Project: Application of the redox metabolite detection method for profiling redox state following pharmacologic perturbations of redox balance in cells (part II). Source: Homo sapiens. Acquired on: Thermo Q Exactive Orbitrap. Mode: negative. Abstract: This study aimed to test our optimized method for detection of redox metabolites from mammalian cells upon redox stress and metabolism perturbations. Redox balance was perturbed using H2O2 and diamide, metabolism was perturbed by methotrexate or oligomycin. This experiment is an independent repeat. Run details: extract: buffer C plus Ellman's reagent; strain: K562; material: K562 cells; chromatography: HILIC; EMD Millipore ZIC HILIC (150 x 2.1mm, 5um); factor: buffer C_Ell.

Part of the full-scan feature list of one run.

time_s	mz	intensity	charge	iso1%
346	288.986	6.7e4	-	-
347	89.028	1.0e6	-	-
347	237.125	7.4e5	1	14
347	121.030	5.1e5	-	-
347	333.092	4.3e5	1	27
347	421.227	4.1e5	1	31
347	89.034	3.1e5	-	-
347	125.047	2.9e5	-	-
347	89.030	2.5e5	-	-
347	131.084	2.5e5	-	-
347	122.968	1.5e5	-	-
347	458.903	1.2e5	-	-
347	241.218	1.2e5	-	-
347	138.002	1.1e5	-	-
347	96.970	1.1e5	-	-
347	151.040	1.1e5	-	-
347	426.968	8.3e4	-	-
347	460.902	6.9e4	-	-
347	297.244	6.2e4	-	-
347	288.930	6.0e4	-	-
347	514.925	6.0e4	-	-
350	169.098	2.2e5	-	-
350	294.994	2.2e5	-	-
350	247.063	1.9e5	-	-
350	112.052	1.6e5	-	-
350	239.140	1.3e5	-	-
350	309.102	1.1e5	-	-
350	163.062	9.8e4	-	-
350	130.104	9.7e4	-	-
350	185.112	9.7e4	-	-
350	288.054	7.1e4	-	-
350	229.083	7.0e4	-	-
350	74.991	6.8e4	-	-
350	267.074	6.5e4	-	-
350	168.050	6.1e4	-	-
350	180.034	5.8e4	-	-
351	379.016	6.5e4	-	-
352	130.093	3.4e5	-	-
352	99.009	2.9e5	-	-
352	178.072	2.5e5	-	-
352	213.982	1.4e5	-	-
352	144.030	1.1e5	-	-
352	115.040	1.1e5	-	-
352	480.073	1.0e5	-	-
352	365.091	1.0e5	-	-
352	297.883	8.4e4	-	-
352	534.026	7.6e4	-	-
352	628.038	6.8e4	-	-
352	261.062	6.6e4	-	-
352	226.084	6.6e4	-	-
352	293.998	6.3e4	-	-
352	223.040	6.3e4	-	-
352	223.029	6.1e4	-	-
352	188.940	5.9e4	-	-
352	377.055	5.5e4	-	-
353	263.095	1.7e5	-	-
354	165.077	4.8e5	-	-
354	116.072	4.2e5	-	-
354	250.145	9.2e4	-	-
354	167.058	8.5e4	-	-
354	394.931	8.0e4	-	-
354	229.959	7.1e4	-	-
354	187.098	6.2e4	-	-
354	248.974	5.9e4	-	-
354	372.971	5.6e4	-	-
356	142.999	6.0e5	-	-
356	129.092	2.1e5	-	-
356	157.087	8.8e4	-	-
356	105.046	7.4e4	-	-
356	821.580	6.6e4	-	-
356	114.020	6.4e4	-	-
358	115.077	4.5e5	-	-
358	112.988	3.7e5	-	-
358	101.061	2.3e5	-	-
358	118.005	1.9e5	-	-
358	72.993	8.5e4	-	-
358	415.010	8.5e4	-	-
358	103.999	8.1e4	-	-
358	102.056	7.3e4	-	-
358	135.045	7.1e4	-	-
358	185.155	6.7e4	-	-
358	127.004	5.7e4	-	-
360	111.009	9.3e5	-	-
360	235.040	8.7e4	-	-
360	110.025	7.4e4	-	-
360	179.989	6.6e4	-	-
360	152.036	5.6e4	-	-
360	245.039	5.6e4	-	-
363	226.997	6.0e5	1	11
363	130.051	8.6e4	-	-
363	144.111	8.1e4	-	-
363	221.105	7.8e4	-	-
363	174.077	7.1e4	-	-
363	287.008	6.6e4	-	-
363	612.948	6.5e4	-	-
363	152.981	6.4e4	-	-
363	188.037	5.7e4	-	-
365	112.988	6.1e5	-	-
365	225.065	2.4e5	1	14
365	429.153	1.7e5	-	-
365	364.053	1.5e5	-	-
365	340.071	1.3e5	-	-
365	355.053	1.2e5	-	-
365	115.004	1.0e5	-	-
365	322.060	8.8e4	-	-
365	643.022	8.7e4	-	-
365	154.088	7.4e4	-	-
365	384.051	6.9e4	-	-
365	212.003	5.7e4	-	-
367	347.026	1.0e6	1	14
367	99.009	9.2e5	-	-
367	214.120	4.3e5	-	-
367	154.058	3.2e5	-	-
367	144.002	1.5e5	-	-
367	194.991	1.2e5	-	-
367	116.051	1.1e5	-	-
367	399.082	9.9e4	-	-
367	369.008	7.4e4	-	-
367	100.040	6.4e4	-	-
367	98.025	5.7e4	-	-
368	321.047	5.8e4	-	-
369	85.030	8.1e5	-	-
369	324.034	2.5e5	-	-
369	354.108	1.7e5	-	-
369	401.058	1.6e5	1	17
369	131.024	7.6e4	-	-
369	130.015	7.4e4	-	-
369	190.010	7.3e4	-	-
369	196.979	7.2e4	-	-
369	122.025	6.7e4	-	-
369	191.039	6.1e4	-	-
369	175.014	5.7e4	-	-
369	172.025	5.6e4	-	-
371	233.031	9.2e5	1	10
371	102.020	2.5e5	-	-
371	608.976	1.7e5	-	-
371	280.044	1.6e5	1	19
371	154.015	8.7e4	-	-
371	193.024	8.1e4	-	-
371	137.036	7.1e4	-	-
373	567.973	1.3e5	1	31
373	272.026	1.2e5	-	-
373	250.033	1.2e5	-	-
373	90.971	1.2e5	-	-
373	475.059	8.1e4	-	-
373	264.013	7.6e4	-	-
373	210.039	6.5e4	-	-
376	342.097	4.7e5	2	48
376	253.032	2.1e5	-	-
376	270.102	1.7e5	-	-
376	183.987	1.5e5	-	-
376	525.119	1.1e5	1	37
376	352.214	1.0e5	-	-
376	239.077	9.7e4	-	-
376	213.997	9.0e4	-	-
376	201.997	7.3e4	-	-
376	255.013	6.0e4	-	-
378	685.205	4.5e5	1	45
378	333.092	4.5e5	1	16
378	146.966	2.9e5	-	-
378	177.041	2.1e5	-	-
378	114.056	7.4e4	-	-
378	501.925	7.3e4	-	-
378	116.035	7.0e4	-	-
378	289.102	5.7e4	-	-
379	234.995	7.1e4	-	-
380	213.013	7.0e5	-	-
380	364.038	1.5e5	-	-
380	342.045	1.0e5	-	-
380	301.042	1.0e5	-	-
380	273.077	8.7e4	-	-
380	411.128	7.6e4	-	-
381	349.059	6.6e4	-	-
381	581.110	6.1e4	-	-
382	430.085	4.6e5	1	8
382	121.051	3.8e5	-	-
382	584.978	1.9e5	1	44
382	268.044	1.0e5	-	-
382	673.074	9.4e4	-	-
382	253.094	8.5e4	-	-
382	453.100	8.3e4	-	-
382	576.986	8.3e4	-	-
382	287.125	7.1e4	-	-
382	390.049	5.7e4	-	-
383	537.998	3.2e5	1	11
383	295.034	1.4e5	-	-
383	322.115	1.3e5	-	-
383	379.016	1.1e5	-	-
383	408.092	9.9e4	-	-
384	319.079	9.0e5	1	18
384	117.019	7.2e5	-	-
384	555.004	6.4e5	1	19
384	229.959	5.8e5	-	-
384	227.961	5.5e5	-	-
384	408.106	4.2e5	1	24
384	229.977	4.0e5	-	-
384	557.020	3.6e5	1	31
384	342.984	3.1e5	-	-
384	181.072	2.8e5	-	-
384	152.003	2.8e5	-	-
384	220.179	2.6e5	-	-
384	170.997	2.2e5	-	-
384	176.057	2.2e5	-	-
384	576.079	2.0e5	1	11
384	424.069	1.9e5	-	-
384	417.007	1.3e5	-	-
384	295.025	1.2e5	-	-
384	277.992	1.2e5	-	-
384	312.173	1.2e5	-	-
384	226.018	1.1e5	-	-
384	425.004	1.0e5	-	-
384	531.979	1.0e5	-	-
384	265.148	1.0e5	-	-
384	291.036	9.8e4	-	-
384	298.157	9.3e4	-	-
385	378.989	8.4e5	1	13
385	291.009	4.4e5	-	-
385	442.969	3.2e5	1	36
385	328.049	1.0e5	-	-
386	155.010	1.0e6	-	-
386	152.989	9.0e5	-	-
386	239.060	6.8e5	-	-
386	782.950	6.1e5	-	-
386	111.020	6.0e5	-	-
386	774.960	5.5e5	-	-
386	181.992	5.2e5	-	-
386	452.097	5.1e5	-	-
386	123.015	4.6e5	-	-
386	292.011	3.7e5	1	31
386	128.051	3.5e5	-	-
386	368.982	3.4e5	-	-
386	339.124	3.3e5	-	-
386	253.050	3.2e5	-	-
386	187.073	3.0e5	-	-
386	595.976	2.7e5	1	39
386	91.249	2.6e5	-	-
386	323.037	2.5e5	-	-
386	565.005	2.4e5	1	37
386	240.013	2.4e5	-	-
386	122.991	1.9e5	-	-
386	347.038	1.8e5	-	-
386	294.994	1.6e5	-	-
386	325.041	1.6e5	-	-
386	244.008	1.5e5	-	-
386	390.038	1.5e5	-	-
386	586.994	1.5e5	-	-
386	248.021	1.4e5	-	-
386	462.968	1.2e5	-	-
386	422.005	1.1e5	-	-
386	231.009	1.1e5	-	-
386	351.960	1.0e5	-	-
386	283.069	9.8e4	-	-
386	409.044	9.7e4	-	-
386	571.015	9.2e4	-	-
386	598.974	8.1e4	-	-
386	349.126	7.6e4	-	-
386	297.244	7.4e4	-	-
386	229.003	7.1e4	-	-
386	323.062	7.0e4	-	-
388	389.012	4.7e5	1	26
388	521.008	1.5e5	-	-
388	579.002	1.3e5	-	-
388	402.947	6.2e4	-	-
389	144.030	7.4e5	-	-
389	391.033	5.9e5	1	15
389	135.971	4.2e5	-	-
389	336.058	3.3e5	1	13
389	449.970	2.4e5	-	-
389	381.031	2.3e5	-	-
389	135.945	2.0e5	-	-
389	118.005	1.7e5	-	-
389	464.917	1.7e5	-	-
389	110.991	1.4e5	-	-
389	269.249	9.5e4	-	-
389	350.993	8.2e4	-	-
389	309.101	7.5e4	-	-
389	598.062	7.4e4	-	-
389	364.039	7.0e4	-	-
389	260.981	6.7e4	-	-
389	376.134	6.5e4	-	-
389	273.977	6.3e4	-	-
389	349.059	6.2e4	-	-
389	426.968	5.8e4	-	-
391	116.035	7.0e5	-	-
391	146.966	5.4e5	-	-
391	126.020	3.0e5	-	-
391	203.020	2.9e5	-	-
391	471.951	2.2e5	-	-
391	253.032	1.6e5	-	-
391	273.077	1.1e5	-	-
391	549.969	6.5e4	-	-
391	229.008	5.7e4	-	-
393	74.025	4.6e5	-	-
393	231.024	3.1e5	-	-
393	168.028	1.9e5	-	-
393	98.025	1.8e5	-	-
393	104.035	1.8e5	-	-
393	183.987	1.4e5	-	-
393	213.997	1.0e5	-	-
393	164.072	9.7e4	-	-
393	256.094	8.2e4	-	-
393	131.091	8.0e4	-	-
393	272.026	7.3e4	-	-
393	167.058	7.3e4	-	-
393	394.993	6.9e4	-	-
393	234.995	6.7e4	-	-
393	137.941	6.6e4	-	-
393	178.992	6.4e4	-	-
393	297.883	6.3e4	-	-
393	84.046	6.1e4	-	-
394	368.030	6.9e4	-	-
395	119.035	3.8e5	-	-
395	297.071	2.2e5	1	14
395	137.036	2.1e5	-	-
395	176.003	1.7e5	-	-
395	203.104	1.0e5	-	-
395	315.082	7.7e4	-	-
396	338.074	9.9e5	1	10
396	608.976	6.6e4	-	-
397	203.068	8.8e5	1	9
397	226.084	2.1e5	1	16
397	359.002	1.5e5	-	-
397	317.019	9.8e4	-	-
397	360.056	7.8e4	-	-
397	301.042	7.7e4	-	-
397	273.025	7.5e4	-	-
397	268.044	7.4e4	-	-
397	394.939	7.1e4	-	-
397	344.042	7.1e4	-	-
397	336.021	6.4e4	-	-
397	193.036	6.2e4	-	-
397	381.971	5.6e4	-	-
399	124.992	9.7e5	-	-
399	121.030	6.4e5	-	-
399	190.010	2.0e5	-	-
399	172.025	1.7e5	-	-
399	342.045	1.2e5	-	-
399	280.044	1.1e5	-	-
399	264.161	9.5e4	-	-
399	154.088	7.7e4	-	-
399	250.034	5.7e4	-	-
402	146.082	3.7e5	-	-
402	387.822	2.4e5	-	-
402	155.046	1.9e5	-	-
402	316.740	1.5e5	-	-
402	189.088	1.3e5	-	-
402	324.034	1.2e5	-	-
402	319.079	1.2e5	1	18
402	389.820	1.2e5	-	-
402	185.022	9.3e4	-	-
402	158.003	8.7e4	-	-
402	153.031	8.2e4	-	-
402	94.993	5.9e4	-	-
402	179.989	5.7e4	-	-
403	318.933	7.3e5	1	7
404	91.022	7.8e5	-	-
404	300.922	8.0e4	-	-
404	241.218	7.6e4	-	-
404	215.838	5.6e4	-	-
406	112.988	3.8e5	-	-
406	259.130	3.2e5	-	-
406	149.046	1.2e5	-	-
406	129.056	1.0e5	-	-
406	293.115	8.8e4	-	-
406	215.068	8.7e4	-	-
406	265.044	5.8e4	-	-
408	116.929	1.0e5	-	-
408	96.978	7.4e4	-	-
409	334.990	9.7e4	1	20
410	161.009	9.8e5	1	7
410	91.022	8.7e5	-	-
410	180.034	5.0e5	-	-
410	81.046	3.1e5	-	-
410	353.037	2.4e5	1	14
410	205.160	1.3e5	-	-
410	233.078	1.2e5	-	-
410	134.048	1.0e5	-	-
410	351.012	9.9e4	1	20
410	261.062	5.6e4	-	-
412	593.961	1.6e5	1	34
412	349.053	1.4e5	-	-
412	354.051	7.6e4	-	-
413	157.026	2.4e5	-	-
413	192.034	1.4e5	-	-
413	113.036	1.1e5	-	-
413	372.061	1.0e5	1	25
415	122.086	5.5e5	-	-
415	237.125	4.9e5	-	-
415	112.988	4.3e5	-	-
415	280.069	2.0e5	1	12
415	170.997	1.7e5	-	-
415	286.920	1.3e5	-	-
415	384.098	7.2e4	-	-
415	171.041	6.8e4	-	-
415	155.000	6.2e4	-	-
417	235.122	2.5e5	-	-
417	159.067	1.9e5	-	-
417	169.098	1.8e5	-	-
417	384.062	1.1e5	-	-
417	152.023	7.1e4	-	-
